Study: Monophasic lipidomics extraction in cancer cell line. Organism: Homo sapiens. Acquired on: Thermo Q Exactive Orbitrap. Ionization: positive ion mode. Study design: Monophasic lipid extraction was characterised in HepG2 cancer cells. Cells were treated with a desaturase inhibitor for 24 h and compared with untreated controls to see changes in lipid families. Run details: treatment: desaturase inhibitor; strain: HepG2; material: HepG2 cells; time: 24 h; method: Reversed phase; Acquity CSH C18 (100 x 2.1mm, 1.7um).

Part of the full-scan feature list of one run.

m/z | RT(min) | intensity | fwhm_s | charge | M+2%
667.6702 | 10.07 | 5.5e5 | 5 | 1 | -
668.6198 | 10.07 | 5.0e5 | 7 | 1 | -
826.5737 | 10.07 | 3.9e5 | 5 | 1 | 25
619.4707 | 10.07 | 3.1e5 | 6 | 1 | -
681.6879 | 10.07 | 2.3e5 | 6 | 1 | -
624.5928 | 10.07 | 2.2e5 | 6 | 1 | -
662.5729 | 10.09 | 1.6e6 | 10 | 1 | -
748.6228 | 10.09 | 1.3e6 | 6 | 1 | 15
655.6723 | 10.11 | 5.7e6 | 5 | 1 | 11
829.6806 | 10.11 | 2.9e6 | 6 | 1 | -
590.5489 | 10.11 | 2.3e6 | 5 | 1 | -
669.6879 | 10.11 | 2.0e6 | 5 | 1 | 11
612.6054 | 10.11 | 7.6e5 | 5 | 1 | -
550.5542 | 10.11 | 7.3e5 | 5 | 1 | -
652.6728 | 10.11 | 6.0e5 | 7 | 1 | -
786.6471 | 10.11 | 5.6e5 | 5 | - | -
667.5293 | 10.11 | 5.2e5 | 9 | 1 | -
1136.1279 | 10.11 | 4.7e5 | 4 | 1 | 32
808.6279 | 10.11 | 3.8e5 | 5 | 1 | -
681.6259 | 10.11 | 3.2e5 | 6 | - | -
682.6346 | 10.11 | 3.1e5 | 8 | 1 | -
666.6877 | 10.11 | 3.1e5 | 8 | 1 | -
641.6569 | 10.11 | 2.6e5 | 5 | 1 | -
768.6354 | 10.11 | 2.2e5 | 5 | 1 | -
790.6325 | 10.11 | 3.8e6 | 9 | 1 | 14
754.5759 | 10.11 | 1.5e6 | 5 | 1 | 12
1180.7789 | 10.11 | 4.4e5 | 8 | 1 | 31
565.5683 | 10.11 | 4.2e5 | 7 | 1 | -
589.5200 | 10.11 | 3.6e5 | 7 | 1 | -
776.5591 | 10.11 | 3.1e5 | 5 | 1 | -
784.5866 | 10.13 | 1.6e6 | 6 | 1 | -
644.5991 | 10.13 | 6.0e5 | 7 | 1 | -
594.5832 | 10.13 | 5.0e5 | 14 | 1 | -
782.5687 | 10.13 | 4.0e5 | 19 | 1 | -
1185.7346 | 10.13 | 3.5e5 | 6 | 1 | 26
806.5669 | 10.13 | 2.7e5 | 4 | 1 | -
624.5574 | 10.14 | 2.0e6 | 7 | 1 | -
844.6884 | 10.14 | 9.9e5 | 5 | 1 | 16
629.5129 | 10.14 | 8.6e5 | 7 | 1 | -
694.6357 | 10.14 | 2.4e5 | 7 | 1 | -
